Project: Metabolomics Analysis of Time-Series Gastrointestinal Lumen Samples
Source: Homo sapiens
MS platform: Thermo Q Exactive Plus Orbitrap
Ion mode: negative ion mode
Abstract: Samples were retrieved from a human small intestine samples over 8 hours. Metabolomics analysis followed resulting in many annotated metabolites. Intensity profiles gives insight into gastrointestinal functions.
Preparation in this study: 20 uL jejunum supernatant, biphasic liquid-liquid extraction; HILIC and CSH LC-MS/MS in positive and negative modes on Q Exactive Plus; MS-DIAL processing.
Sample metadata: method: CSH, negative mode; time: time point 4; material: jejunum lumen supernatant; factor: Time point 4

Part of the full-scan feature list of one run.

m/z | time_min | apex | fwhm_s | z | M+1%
298.129 | 5.57 | 1.6e5 | 10 | - | -
230.048 | 5.57 | 1.5e5 | 7 | - | -
116.927 | 5.57 | 1.5e5 | 4 | - | -
215.081 | 5.57 | 1.2e5 | 7 | - | -
434.337 | 5.57 | 7.1e4 | 9 | - | -
211.226 | 5.58 | 2.4e5 | 3 | - | -
393.283 | 5.58 | 2.1e5 | 12 | - | -
394.261 | 5.58 | 1.8e5 | 5 | - | -
264.016 | 5.58 | 1.2e5 | 9 | - | -
143.070 | 5.58 | 6.6e4 | 8 | - | -
156.996 | 5.58 | 6.4e4 | 15 | - | -
212.099 | 5.58 | 2.0e5 | 4 | - | -
325.183 | 5.58 | 1.7e5 | 5 | - | -
218.962 | 5.58 | 1.1e5 | 7 | - | -
139.005 | 5.59 | 4.8e5 | 3 | - | -
439.282 | 5.59 | 1.9e5 | 9 | - | -
172.961 | 5.59 | 6.2e4 | 19 | - | -
370.243 | 5.60 | 1.8e5 | 4 | - | -
214.127 | 5.60 | 7.0e4 | 16 | - | -
242.984 | 5.61 | 1.1e5 | 11 | - | -
116.024 | 5.61 | 5.8e4 | 19 | - | -
157.014 | 5.61 | 5.7e4 | 9 | - | -
148.112 | 5.61 | 1.8e5 | 3 | - | -
218.005 | 5.61 | 1.2e5 | 3 | - | -
300.911 | 5.61 | 6.8e4 | 6 | - | -
284.989 | 5.62 | 5.8e4 | 7 | - | -
212.048 | 5.63 | 1.9e5 | 8 | - | -
287.910 | 5.63 | 1.0e5 | 5 | - | -
175.952 | 5.63 | 9.7e4 | 5 | - | -
269.248 | 5.63 | 1.3e5 | 2 | - | -
404.896 | 5.63 | 1.1e5 | 5 | - | -
268.900 | 5.64 | 1.1e5 | 4 | - | -
213.135 | 5.64 | 1.6e5 | 5 | - | -
276.991 | 5.64 | 1.3e5 | 4 | - | -
226.053 | 5.65 | 6.0e4 | 4 | - | -
137.026 | 5.66 | 1.3e5 | 4 | - | -
215.081 | 5.66 | 8.4e4 | 5 | - | -
596.524 | 5.67 | 2.6e5 | 4 | 1 | 42
387.025 | 5.67 | 1.2e5 | 2 | - | -
288.908 | 5.68 | 2.5e5 | 53 | - | -
599.499 | 5.68 | 1.3e5 | 5 | - | -
214.126 | 5.68 | 1.0e5 | 1 | - | -
582.509 | 5.68 | 6.5e4 | 4 | - | -
118.028 | 5.68 | 1.8e5 | 7 | - | -
330.999 | 5.68 | 1.1e5 | 5 | - | -
316.983 | 5.70 | 9.6e4 | 6 | - | -
236.970 | 5.71 | 1.5e5 | 4 | - | -
212.096 | 5.71 | 2.4e5 | 17 | - | -
211.066 | 5.72 | 6.2e4 | 9 | - | -
212.055 | 5.72 | 4.2e5 | 30 | - | -
310.901 | 5.72 | 1.8e5 | 10 | - | -
366.992 | 5.72 | 6.2e4 | 9 | - | -
486.899 | 5.72 | 6.1e4 | 15 | - | -
212.926 | 5.74 | 3.4e5 | 6 | - | -
211.227 | 5.74 | 2.6e5 | 5 | - | -
213.134 | 5.74 | 1.7e5 | 9 | - | -
844.605 | 5.74 | 1.3e5 | 4 | - | -
212.108 | 5.74 | 1.2e5 | 3 | - | -
212.042 | 5.74 | 1.1e5 | 6 | - | -
364.888 | 5.74 | 1.0e5 | 4 | - | -
212.103 | 5.75 | 1.3e5 | 2 | - | -
300.911 | 5.76 | 9.7e4 | 7 | - | -
116.927 | 5.76 | 1.8e5 | 4 | - | -
227.201 | 5.77 | 1.4e5 | 2 | - | -
220.019 | 5.77 | 1.3e5 | 4 | - | -
269.248 | 5.77 | 1.1e5 | 4 | - | -
344.978 | 5.79 | 6.0e4 | 8 | - | -
118.968 | 5.79 | 6.3e4 | 11 | - | -
215.081 | 5.80 | 1.2e5 | 3 | - | -
336.909 | 5.80 | 1.2e5 | 2 | - | -
218.962 | 5.80 | 6.0e4 | 5 | - | -
211.226 | 5.81 | 2.7e5 | 3 | - | -
269.088 | 5.81 | 6.0e4 | 3 | - | -
140.984 | 5.81 | 5.8e4 | 13 | - | -
211.066 | 5.81 | 9.8e4 | 3 | - | -
565.341 | 5.81 | 6.4e4 | 3 | - | -
146.964 | 5.82 | 1.2e5 | 8 | - | -
215.081 | 5.82 | 8.1e4 | 3 | - | -
171.101 | 5.82 | 1.2e5 | 2 | - | -
236.970 | 5.83 | 6.2e4 | 11 | - | -
563.339 | 5.84 | 5.3e5 | 4 | 1 | 52
599.317 | 5.84 | 3.4e5 | 4 | 1 | 39
393.294 | 5.84 | 1.3e5 | 6 | - | -
394.261 | 5.84 | 1.3e5 | 2 | - | -
344.929 | 5.84 | 1.5e5 | 4 | - | -
492.361 | 5.84 | 1.5e5 | 2 | - | -
483.326 | 5.85 | 1.2e5 | 1 | - | -
157.085 | 5.85 | 1.0e5 | 3 | - | -
142.039 | 5.85 | 6.1e4 | 9 | - | -
119.945 | 5.85 | 5.9e4 | 2 | - | -
370.867 | 5.86 | 1.0e5 | 6 | - | -
118.968 | 5.87 | 6.2e4 | 5 | - | -
135.034 | 5.87 | 2.3e5 | 4 | - | -
906.633 | 5.87 | 1.6e5 | 5 | 1 | 65
119.023 | 5.87 | 1.1e5 | 2 | - | -
116.024 | 5.87 | 9.4e4 | 7 | - | -
215.081 | 5.87 | 8.8e4 | 3 | - | -
213.135 | 5.88 | 1.4e5 | 8 | - | -
418.911 | 5.88 | 1.1e5 | 10 | - | -
299.005 | 5.89 | 1.4e5 | 3 | - | -
212.107 | 5.89 | 1.2e5 | 3 | - | -
276.942 | 5.89 | 9.9e4 | 3 | - | -
455.012 | 5.89 | 6.1e4 | 4 | - | -
395.388 | 5.90 | 3.0e5 | 5 | - | -
574.495 | 5.91 | 1.6e5 | 3 | 1 | 25
209.933 | 5.91 | 5.8e4 | 5 | - | -
571.496 | 5.91 | 5.8e4 | 4 | - | -
114.935 | 5.92 | 6.4e4 | 10 | - | -
138.018 | 5.92 | 6.0e4 | 16 | - | -
135.034 | 5.92 | 2.5e5 | 7 | - | -
171.138 | 5.92 | 1.9e5 | 3 | - | -
242.984 | 5.92 | 6.4e4 | 17 | - | -
382.914 | 5.93 | 1.1e5 | 2 | - | -
394.262 | 5.94 | 1.0e5 | 2 | - | -
212.045 | 5.94 | 1.1e5 | 2 | - | -
300.911 | 5.94 | 6.3e4 | 13 | - | -
373.009 | 5.95 | 1.7e5 | 11 | - | -
139.005 | 5.96 | 3.6e5 | 5 | - | -
212.926 | 5.96 | 3.4e5 | 4 | - | -
370.242 | 5.96 | 1.0e5 | 4 | - | -
146.023 | 5.97 | 1.1e5 | 2 | - | -
213.089 | 5.98 | 1.8e5 | 4 | - | -
336.963 | 5.98 | 1.1e5 | 9 | - | -
156.996 | 5.99 | 1.1e5 | 4 | - | -
212.040 | 5.99 | 1.0e5 | 2 | - | -
215.081 | 6.00 | 1.4e5 | 2 | - | -
211.066 | 6.01 | 6.2e4 | 11 | - | -
212.099 | 6.01 | 2.0e5 | 15 | - | -
483.326 | 6.01 | 1.6e5 | 2 | - | -
298.129 | 6.01 | 1.6e5 | 5 | - | -
299.005 | 6.01 | 1.2e5 | 3 | - | -
434.337 | 6.01 | 6.0e4 | 8 | - | -
135.034 | 6.02 | 3.0e5 | 3 | - | -
464.329 | 6.02 | 2.7e5 | 7 | - | -
419.318 | 6.02 | 2.1e5 | 8 | - | -
508.348 | 6.02 | 1.3e5 | 1 | - | -
215.081 | 6.02 | 1.0e5 | 1 | - | -
344.978 | 6.02 | 6.4e4 | 13 | - | -
269.087 | 6.02 | 6.3e4 | 9 | - | -
550.518 | 6.03 | 4.3e5 | 4 | 1 | 33
344.134 | 6.03 | 2.3e5 | 5 | - | -
482.331 | 6.03 | 1.6e5 | 1 | - | -
213.022 | 6.03 | 1.6e5 | 2 | - | -
507.373 | 6.03 | 1.5e5 | 4 | - | -
396.929 | 6.03 | 1.3e5 | 6 | - | -
577.413 | 6.03 | 6.8e4 | 15 | - | -
126.091 | 6.03 | 5.9e4 | 9 | - | -
449.311 | 6.03 | 3.2e5 | 6 | 1 | 17
316.103 | 6.03 | 1.5e5 | 4 | - | -
256.082 | 6.03 | 6.6e4 | 5 | - | -
486.898 | 6.04 | 6.1e4 | 13 | - | -
114.935 | 6.04 | 6.0e4 | 5 | - | -
213.089 | 6.05 | 1.8e5 | 5 | - | -
269.248 | 6.05 | 1.2e5 | 3 | - | -
139.005 | 6.05 | 3.9e5 | 5 | - | -
118.028 | 6.06 | 1.7e5 | 4 | - | -
137.026 | 6.06 | 1.1e5 | 2 | - | -
334.105 | 6.06 | 6.2e4 | 10 | - | -
404.896 | 6.06 | 1.1e5 | 3 | - | -
439.282 | 6.07 | 1.3e5 | 3 | - | -
138.018 | 6.07 | 6.2e4 | 6 | - | -
135.034 | 6.08 | 2.3e5 | 5 | - | -
218.962 | 6.08 | 1.1e5 | 5 | - | -
288.908 | 6.09 | 2.1e5 | 25 | - | -
213.021 | 6.09 | 1.5e5 | 2 | - | -
447.217 | 6.09 | 1.4e5 | 2 | - | -
344.978 | 6.09 | 1.1e5 | 2 | - | -
366.992 | 6.10 | 1.0e5 | 5 | - | -
148.112 | 6.11 | 1.9e5 | 3 | - | -
449.311 | 6.11 | 1.4e5 | 8 | - | -
201.024 | 6.11 | 1.1e5 | 5 | - | -
284.989 | 6.11 | 1.1e5 | 4 | - | -
215.080 | 6.11 | 1.0e5 | 7 | - | -
119.945 | 6.11 | 6.1e4 | 6 | - | -
213.135 | 6.12 | 1.5e5 | 5 | - | -
227.201 | 6.14 | 1.3e5 | 10 | - | -
279.232 | 6.14 | 1.1e5 | 6 | - | -
418.912 | 6.14 | 9.4e4 | 4 | - | -
116.971 | 6.15 | 1.8e5 | 12 | - | -
213.019 | 6.15 | 1.5e5 | 2 | - | -
262.926 | 6.15 | 9.3e4 | 2 | - | -
135.034 | 6.16 | 2.6e5 | 4 | - | -
215.067 | 6.16 | 6.1e4 | 2 | - | -
299.005 | 6.16 | 1.7e5 | 2 | - | -
118.968 | 6.16 | 1.2e5 | 4 | - | -
322.947 | 6.16 | 6.0e4 | 6 | - | -
268.900 | 6.17 | 7.9e4 | 6 | - | -
391.272 | 6.17 | 7.0e4 | 44 | - | -
240.945 | 6.19 | 1.1e5 | 14 | - | -
279.232 | 6.19 | 9.8e4 | 5 | - | -
212.926 | 6.20 | 2.8e5 | 3 | - | -
211.226 | 6.20 | 2.6e5 | 3 | - | -
393.283 | 6.20 | 2.0e5 | 15 | - | -
213.133 | 6.22 | 1.6e5 | 2 | - | -
374.893 | 6.22 | 9.7e4 | 6 | - | -
215.081 | 6.22 | 8.3e4 | 6 | - | -
300.911 | 6.22 | 1.2e5 | 2 | - | -
135.034 | 6.23 | 2.6e5 | 9 | - | -
212.096 | 6.25 | 2.9e5 | 10 | - | -
138.018 | 6.25 | 9.8e4 | 10 | - | -
